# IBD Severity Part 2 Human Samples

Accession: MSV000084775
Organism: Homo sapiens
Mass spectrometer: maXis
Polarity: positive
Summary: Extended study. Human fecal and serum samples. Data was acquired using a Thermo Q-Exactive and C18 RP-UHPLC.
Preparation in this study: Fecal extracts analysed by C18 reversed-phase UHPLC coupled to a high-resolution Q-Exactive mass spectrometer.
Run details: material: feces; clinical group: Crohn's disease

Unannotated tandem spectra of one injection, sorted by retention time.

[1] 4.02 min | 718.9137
# 70-100%
133.0880	177.1132
# 30-70%
349.1809	710.9037
# 10-30%
89.0628	117.0905	175.0982	229.1520	243.1242	261.1331	327.2018	350.1894	371.2301	375.1997	525.2890	646.2991	710.3932	711.3964

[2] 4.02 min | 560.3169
# 70-100%
560.3105
# 0-10%
144.0818	166.0917	188.1050	210.1175	221.1406	232.1227	268.0589	539.2483	557.2966	558.3027

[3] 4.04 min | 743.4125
# 70-100%
743.4026
# 10-30%
740.3967	740.8986
# 0-10%
89.0595	133.0850	177.1112	199.0919	221.1420	229.1551	303.1743	305.1588	393.2084	569.3224	644.0167	732.4210	732.9122	741.4028	741.9049

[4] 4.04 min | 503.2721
# 70-100%
503.2654
# 30-70%
501.2573
# 10-30%
481.2689	501.5972
# 0-10%
87.0442	89.0621	133.0871	144.0761	244.1026	261.1280	393.2102	409.1784	423.7263	437.2349	493.2607

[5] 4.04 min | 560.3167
# 70-100%
560.3083
# 0-10%
166.0885	188.1008	220.9459	340.9906	390.6961	403.2008	488.7110	509.2576	557.2885	557.3430	557.8007

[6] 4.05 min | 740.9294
# 70-100%
133.0867
# 30-70%
89.0618	177.1137	221.1382	525.2905	569.3097	732.4158	732.9116
# 10-30%
155.0747	265.1754	349.1809	351.2065	371.2086	376.2105	393.1963	481.2711	644.0070	738.3166

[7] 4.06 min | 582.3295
# 70-100%
582.3212
# 0-10%
89.0603	133.0851	166.0876	276.1553	304.1713	441.2251	471.9954	485.2774	492.8528	507.8001	579.3152	579.8204	580.3088

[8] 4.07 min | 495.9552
# 70-100%
398.3422
# 10-30%
399.3450	494.2307
# 0-10%
87.0456	89.0600	131.0704	133.0865	177.1133	182.0827	184.0737	375.2048	408.2038	426.0554	478.2850

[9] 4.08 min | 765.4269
# 70-100%
133.0855	762.4108	762.9072
# 30-70%
89.0609	177.1111	763.4144
# 10-30%
87.0434	135.0932	159.0700	191.0928	239.1500	265.1685	349.1814	393.2072	420.1927	481.2624	644.0195	754.4142

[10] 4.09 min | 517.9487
# 70-100%
517.9418
# 30-70%
516.2682
# 10-30%
398.3465	399.3528	481.2553	500.2715	515.9305
# 0-10%
89.0578	95.0509	124.0804	144.0738	177.1102	180.1046	386.8598	393.2047	437.2400	470.2213	502.2833

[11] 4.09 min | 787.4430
# 70-100%
787.4317
# 10-30%
133.0866	784.9173	785.4295
# 0-10%
177.1149	283.1753	332.1735	393.2118	437.2331	507.2841	613.3375	622.0406	776.9410	784.4184	785.3370	785.9117

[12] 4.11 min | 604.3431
# 70-100%
604.3364
# 0-10%
89.0598	133.0855	155.0682	166.0906	177.1117	188.1007	229.1588	303.1752	312.1143	450.9210	538.9109	547.2120	561.9641	569.3013	589.3005	601.3263	601.8262

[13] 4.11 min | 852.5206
# 70-100%
852.5085
# 0-10%
671.7928	818.9837

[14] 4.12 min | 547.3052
# 70-100%
545.2897
# 30-70%
133.0863	545.6158
# 10-30%
180.1021	208.9576	221.1376	305.1550	393.2068	437.2347	473.0564	481.2587	525.2849	545.1968
# 0-10%
375.1925	465.0834	470.7484

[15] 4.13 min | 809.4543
# 70-100%
89.0603	806.4378	806.9539	807.4272
# 30-70%
177.1129	397.2420	614.7302	798.9520

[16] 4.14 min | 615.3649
# 70-100%
133.0871	177.1130
# 30-70%
89.0603	144.0767	166.0902	221.1415	490.2342	611.8325	612.3344	613.2991
# 10-30%
134.0878	180.1031	188.1038	210.1221	375.2048	393.2225	437.9622	612.8267

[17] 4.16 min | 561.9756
# 70-100%
561.9698
# 10-30%
177.1115	559.9601	560.2953
# 0-10%
89.0594	133.0862	183.0864	226.9469	376.0577	391.1919	393.2135	394.2162	437.2292	481.2606	516.4745	525.2952	559.3477	560.3929

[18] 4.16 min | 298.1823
# 70-100%
126.0921	166.0869
# 30-70%
83.0854	180.1042	285.1596
# 10-30%
178.0918	212.1317	225.1361	267.1526	286.1646
# 0-10%
122.0963	125.0835	127.0962	150.0917	167.0937	198.1148	224.1305	238.1112

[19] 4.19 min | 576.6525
# 70-100%
574.6412	574.9695
# 10-30%
87.0428	89.0583	133.0870	144.0774	177.1113	221.1375	261.1355	349.1925	393.2137	460.4538	481.2564	482.2623	485.2911	525.2940	526.2875	569.3134

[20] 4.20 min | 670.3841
# 70-100%
670.3771
# 0-10%
89.0605	133.0845	166.0938	188.0996	210.1172	232.1286	583.2305	608.3342	622.0261	633.2963	662.0884	667.2754	667.3350	667.8758	668.3799	668.8478

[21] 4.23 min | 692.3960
# 70-100%
692.3888
# 0-10%
89.0598	166.0924	188.1043	210.1174	221.1415	376.2383	595.3425	661.3696	688.8426	689.3082	689.3687	689.8964

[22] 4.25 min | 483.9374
# 70-100%
483.9305
# 10-30%
144.0776	481.9244	482.2580
# 0-10%
89.0609	118.9091	133.0866	156.9876	195.0759	217.1086	279.1684	294.1901	350.9843	381.1000	423.1593	450.2437	481.2385	482.1373

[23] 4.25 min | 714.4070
# 70-100%
714.3986
# 0-10%
89.0581	133.0863	144.0756	155.0742	166.0930	177.1129	210.1179	622.0303	644.0246	703.9213	711.9240

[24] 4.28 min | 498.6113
# 70-100%
498.6066
# 30-70%
496.6009
# 10-30%
496.9319
# 0-10%
89.0596	133.0869	144.0785	166.0902	188.0979	226.9517	243.1209	277.0938	337.1792	437.2280	454.2104	495.9200

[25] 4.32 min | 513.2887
# 70-100%
511.2767
# 30-70%
89.0607	133.0877	166.0914	511.6084
# 10-30%
99.9876	144.0751	177.1158	188.0996	221.1349	232.1265	324.8951	361.1062	510.9318
# 0-10%
247.1122	329.1148	449.2380	457.2347

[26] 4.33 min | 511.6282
# 70-100%
133.0861
# 30-70%
89.0612	124.0808	144.0770	177.1136
# 10-30%
80.0542	131.0040	131.0718	142.0935	166.0919	180.1047	188.1033	192.0361	210.1186	221.1408	393.2114	437.2449	479.2376

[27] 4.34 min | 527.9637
# 70-100%
527.9559
# 10-30%
525.9496	526.2848
# 0-10%
89.0605	102.0692	133.0869	144.0780	166.0911	177.1123	188.1073	221.1410	232.1293	469.2250	474.0226	502.3672	523.3341	525.2739	525.6031

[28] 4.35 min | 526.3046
# 70-100%
89.0601	133.0860	177.1143
# 30-70%
102.0695	144.0779	188.1046	221.1386
# 10-30%
111.0442	124.0807	134.0900	166.0909	180.1101	193.1181	210.1257	217.1081	305.1583	375.2014	523.3490

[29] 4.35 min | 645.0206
# 70-100%
645.0121
# 30-70%
133.0850	180.1025	426.2209	496.1135	500.2399	501.2207	607.3275	643.3176
# 10-30%
492.2952	518.2441	519.2487	526.0641	543.9703

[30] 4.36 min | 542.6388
# 70-100%
542.6337
# 10-30%
540.6278	540.9594
# 0-10%
89.0604	124.0801	133.0867	144.0778	166.0925	177.1136	210.1155	221.1360	232.1327	422.2388	469.0986	493.0740	516.2401	539.9634	540.2754

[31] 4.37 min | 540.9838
# 70-100%
89.0617	133.0868
# 30-70%
144.0772	166.0916	177.1125
# 10-30%
80.0535	117.0923	131.0724	155.0984	188.1024	210.1126	221.1360	283.1719	437.2420	537.9329
# 0-10%
105.0704	310.1973	481.2625

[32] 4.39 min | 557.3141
# 70-100%
557.3079
# 10-30%
555.3038	555.6324
# 0-10%
89.0601	113.0596	133.0861	144.0780	166.0889	177.1126	188.1082	210.1176	221.1378	227.1029	288.9209	509.3852	541.3042	554.6177	554.9535

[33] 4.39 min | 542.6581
# 70-100%
133.0864
# 30-70%
144.0778	177.1130
# 10-30%
89.0589	124.0807	155.0985	166.0903	188.1044	221.1388
# 0-10%
80.0549	117.0920	146.0931	173.0807	199.1170	276.1530	525.2925	526.1802	539.9449

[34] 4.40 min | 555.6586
# 70-100%
89.0603	133.0878
# 30-70%
124.0799	144.0781	166.0890	177.1130	210.1147
# 10-30%
80.0528	87.0458	102.0703	146.0945	188.1031	190.1222	199.1235	221.1361	232.1293	347.1677	523.2742

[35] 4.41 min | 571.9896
# 70-100%
571.9810
# 10-30%
144.0770	569.9771	570.3083
# 0-10%
89.0605	133.0873	166.0888	177.1121	188.1026	210.1174	254.1414	265.1432	430.2303	507.2836	534.4265	538.6304	569.2961	569.6356

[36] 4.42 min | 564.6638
# 70-100%
133.0865	561.9647	562.3035
# 30-70%
89.0607	144.0777	177.1137	188.1036
# 10-30%
102.0675	124.0812	146.0904	166.0906	210.1169	221.1179	221.1459	254.1453	276.1509	562.6368	562.9739

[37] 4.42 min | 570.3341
# 70-100%
133.0860	144.0787
# 30-70%
89.0592	124.0812	177.1121	188.1030
# 10-30%
102.0689	155.0966	166.0904	195.0566	199.1287	210.1205	221.1381	232.1301	276.1521	567.2939	567.9592	568.2910

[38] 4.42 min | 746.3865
# 70-100%
746.3766
# 10-30%
275.1741	454.1971	456.2042	744.3588
# 0-10%
150.0910	276.1758	289.1023	309.0597	311.1253	392.2175	452.1789	591.2919	679.3965	728.3691

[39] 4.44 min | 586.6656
# 70-100%
586.6581
# 10-30%
584.6508	584.9894
# 0-10%
89.0615	102.0686	133.0860	144.0772	166.0923	175.0991	177.1121	188.1043	309.1919	391.1906	514.7363	527.9629	558.0145	583.9715	584.2958

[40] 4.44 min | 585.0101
# 70-100%
133.0866
# 30-70%
89.0593	124.0812	144.0775	166.0909	177.1119	188.1039
# 10-30%
80.0543	102.0690	145.0795	146.0944	210.1156	221.1376	393.2074
# 0-10%
87.0436	134.0921	283.1724	558.0221

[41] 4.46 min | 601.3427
# 70-100%
601.3355
# 10-30%
89.0602	133.0862	144.0790	177.1156	599.3295	599.6588
# 0-10%
102.0675	131.0701	137.0616	166.0901	188.1060	210.1204	232.1298	301.1597	581.2835	598.6432	598.9832

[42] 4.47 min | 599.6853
# 70-100%
133.0858
# 30-70%
89.0601	144.0781	166.0917	177.1121	188.1056
# 10-30%
102.0662	117.0892	124.0800	155.0988	168.1080	221.1364	232.1354	276.1578	596.3024	597.3231
# 0-10%
175.0968	596.9697

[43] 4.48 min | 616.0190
# 70-100%
89.0599	133.0869	144.0782	166.0895
# 30-70%
124.0808	177.1125	188.1023	232.1313	613.3268	613.6509	613.9961
# 10-30%
102.0668	146.0941	210.1171	221.1450	265.1671	481.2551	614.3419

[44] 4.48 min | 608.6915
# 70-100%
133.0869	303.1712
# 30-70%
89.0607	177.1124	605.9932	606.3340
# 10-30%
80.0545	124.0823	144.0755	166.0914	180.1028	188.1038	210.1165	221.1408	232.1295	482.2356	485.2555	606.6598

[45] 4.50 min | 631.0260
# 70-100%
631.0182
# 10-30%
133.0850	166.0895	188.1087	221.1331	628.3388	628.6820	629.2971	629.3502
# 0-10%
89.0593	177.1129	199.0985	231.1679	236.1263	254.1483	441.7146	529.4106	629.0163

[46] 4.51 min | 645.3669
# 70-100%
645.3643
# 10-30%
89.0593	133.0874	144.0743	188.1052	199.0920	210.1166	232.1308	254.1453	626.3554	643.3509	643.6859
# 0-10%
302.1519	374.4243	395.1812	525.2841	642.6747	643.0065

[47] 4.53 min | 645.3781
# 70-100%
89.0603	133.0870	177.1134
# 30-70%
102.0704	144.0769	188.1053
# 10-30%
103.0393	124.0810	131.0712	166.0896	210.1119	221.1440	265.1638	520.2651	568.9824	642.6689	643.3600	643.6740

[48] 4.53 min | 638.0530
# 70-100%
133.0863
# 30-70%
89.0599	177.1115	635.3434
# 10-30%
80.0550	87.0453	102.0675	124.0803	144.0773	146.0943	155.0977	166.0898	199.1255	221.1382	232.1290	635.6827
# 0-10%
103.0375	134.0901

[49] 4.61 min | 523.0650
# 70-100%
133.0866
# 10-30%
80.0546	89.0602	102.0673	103.0408	124.0814	144.0774	155.0979	177.1131	199.1261
# 0-10%
58.0430	111.0751	118.0991	146.0931	221.1407	223.1633	496.1136	520.2968

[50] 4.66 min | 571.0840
# 70-100%
133.0875
# 30-70%
89.0598	144.0782	166.0916	177.1129
# 10-30%
102.0669	124.0820	146.0954	155.0963	168.1072	178.1146	188.1028	210.1187	254.1423	569.3112
# 0-10%
221.1416	235.7964	393.2006

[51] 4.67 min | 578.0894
# 70-100%
133.0861
# 30-70%
80.0552	89.0601	124.0819
# 10-30%
73.0288	102.0682	144.0771	146.0926	155.1013	166.0901	177.1116	188.1048	221.1392
# 0-10%
131.0717	199.1227	254.1401	283.1790	569.3020

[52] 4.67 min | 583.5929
# 70-100%
133.0867
# 30-70%
89.0600	144.0760	166.0893	177.1127
# 10-30%
80.0553	102.0684	124.0809	146.0939	168.1079	188.1037	190.1211	210.1184	221.1359
# 0-10%
73.0298	87.0441	254.1404	419.2215

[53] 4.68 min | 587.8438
# 70-100%
466.2325
# 30-70%
89.0602	133.0866	166.0911	177.1143
# 10-30%
80.0554	102.0685	124.0817	144.0783	146.0928	188.1027	221.1359	464.2169	465.2256	467.2368
# 0-10%
168.1061	178.1160	210.1175

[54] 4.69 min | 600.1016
# 70-100%
133.0872
# 30-70%
89.0601	144.0783	177.1133
# 10-30%
80.0543	102.0691	124.0803	146.0945	166.0907	175.0923	188.1033	210.1166	221.1400	598.5797
# 0-10%
155.0975	191.7686	219.1138	232.1355

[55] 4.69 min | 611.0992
# 70-100%
180.1028
# 30-70%
133.0857	305.1874
# 10-30%
89.0600	166.0903	177.1121	188.1030	210.1196	609.5793	611.0961
# 0-10%
80.0560	144.0774	155.0996	232.1304	254.1460	305.1477	306.1929	465.2272

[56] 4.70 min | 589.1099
# 70-100%
133.0859
# 30-70%
89.0597	102.0682	124.0803	177.1134
# 10-30%
80.0536	87.0451	131.0707	134.0882	146.0954	155.1000	464.2255	466.2328
# 0-10%
144.0779	188.1013	199.1248	221.1417	465.2263

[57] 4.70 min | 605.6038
# 70-100%
133.0869	177.1137
# 30-70%
89.0599	124.0812	144.0777	166.0903
# 10-30%
102.0698	155.0997	188.1040	199.1287	210.1168	211.1204	221.1403	232.1299	254.1429	589.3011
# 0-10%
603.5886	603.8314

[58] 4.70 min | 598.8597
# 70-100%
89.0601	133.0876
# 30-70%
102.0684	124.0814	144.0768	177.1121	188.1046	221.1385
# 10-30%
73.0291	80.0554	87.0430	146.0943	155.0988	166.0897	168.1100	199.1312	254.1452	265.1672

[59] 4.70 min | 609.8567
# 70-100%
133.0865	180.1028
# 30-70%
89.0600	144.0781	166.0911	177.1132	188.1039	305.1862
# 10-30%
102.0690	124.0807	146.0944	155.1017	199.1243	210.1164	221.1379	232.1326	254.1436	589.3040

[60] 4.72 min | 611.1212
# 70-100%
89.0600	133.0873
# 30-70%
124.0810	177.1133	180.1017
# 10-30%
87.0444	102.0677	144.0770	146.0942	155.0990	166.0920	168.1068	188.1037	221.1379	305.1845
# 0-10%
80.0542	117.0907	199.1242

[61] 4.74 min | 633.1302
# 70-100%
133.0864
# 30-70%
89.0601	124.0819	177.1128
# 10-30%
80.0548	87.0444	102.0687	144.0768	146.0947	155.0993	166.0910	188.1027	199.1263	221.1380
# 0-10%
73.0296	134.0883	210.1164	232.1300

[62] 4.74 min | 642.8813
# 70-100%
133.0866	177.1123
# 30-70%
89.0596	124.0806	144.0764	188.1024
# 10-30%
87.0451	102.0685	134.0888	146.0941	155.0989	166.0901	168.1068	190.1237	210.1155	221.1371	232.1303	265.1660

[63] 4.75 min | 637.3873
# 70-100%
133.0864
# 30-70%
89.0606	166.0908	177.1134
# 10-30%
80.0546	102.0678	124.0811	144.0785	146.0939	155.0997	188.1030	210.1159	221.1372
# 0-10%
168.1088	178.1162	199.1261	232.1286	254.1445

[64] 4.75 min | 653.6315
# 70-100%
89.0604	133.0862	177.1132	188.1028
# 30-70%
124.0816	144.0778	166.0906	210.1161	232.1300
# 10-30%
134.0894	146.0942	168.1039	190.1229	199.1268	221.1393	235.7944	254.1415	375.1978

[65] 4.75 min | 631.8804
# 70-100%
133.0865	177.1119
# 30-70%
89.0601	102.0680
# 10-30%
73.0292	80.0548	124.0814	131.0710	146.0942	155.0999	166.0908	168.1073	175.0966	221.1393
# 0-10%
87.0453	134.0904	164.1040	265.1653

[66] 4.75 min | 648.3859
# 70-100%
133.0864
# 30-70%
89.0602	124.0811	166.0906	177.1131	188.1037
# 10-30%
73.0288	80.0553	87.0446	134.0889	144.0774	146.0933	155.0983	168.1093	199.1277	210.1188	221.1389	232.1300

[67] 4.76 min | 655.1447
# 70-100%
133.0868
# 30-70%
89.0605	124.0814	177.1129
# 10-30%
80.0549	87.0445	102.0683	144.0771	146.0948	155.1005	166.0910	168.1086	188.1038	221.1380
# 0-10%
131.0688	175.0962	199.1249	232.1282

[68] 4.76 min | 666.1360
# 70-100%
133.0868
# 30-70%
89.0608	144.0776	166.0915	177.1136	188.1041	210.1173
# 10-30%
102.0680	124.0811	146.0939	155.0990	175.0969	221.1363	232.1323	243.1508	254.1412	276.1571	664.6208

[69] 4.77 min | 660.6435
# 70-100%
133.0869
# 30-70%
89.0605	144.0777	166.0908	177.1125	188.1028	210.1156
# 10-30%
102.0678	117.0923	124.0828	146.0939	155.0993	221.1380	232.1305	254.1428	265.1542
# 0-10%
87.0452	199.1268

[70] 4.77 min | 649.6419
# 70-100%
133.0860
# 30-70%
89.0604	102.0674	124.0824	177.1143
# 10-30%
87.0452	144.0771	146.0958	155.1003	166.0893	188.1032	221.1394
# 0-10%
117.0925	199.1237	210.1181	232.1280	254.1425	265.1685

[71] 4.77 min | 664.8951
# 70-100%
133.0867
# 30-70%
89.0599	177.1133
# 10-30%
102.0672	124.0817	144.0776	146.0938	155.0997	166.0908	168.1069	188.1029	199.1259	210.1169	221.1381	232.1301
# 0-10%
111.0727	134.0909	254.1429

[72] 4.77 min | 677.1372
# 70-100%
133.0859	166.0906	177.1131
# 30-70%
89.0606	144.0779	188.1037	210.1183	677.1306
# 10-30%
124.0826	146.0937	155.1008	175.0921	199.1266	221.1381	232.1318	254.1446	265.1454	481.2669

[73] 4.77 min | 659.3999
# 70-100%
133.0857
# 30-70%
89.0596	177.1131
# 10-30%
73.0297	102.0675	124.0817	144.0778	146.0946	155.0997	166.0907	168.1078	188.1037	199.1249	210.1168	221.1400	232.1286
# 0-10%
134.0896	243.1537

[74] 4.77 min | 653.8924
# 70-100%
133.0868
# 30-70%
89.0601	124.0813	177.1123
# 10-30%
80.0549	87.0450	102.0686	146.0937	155.0990	166.0913	168.1086	175.0947	199.1260	221.1412
# 0-10%
131.0718	188.1060	190.1201	232.1293
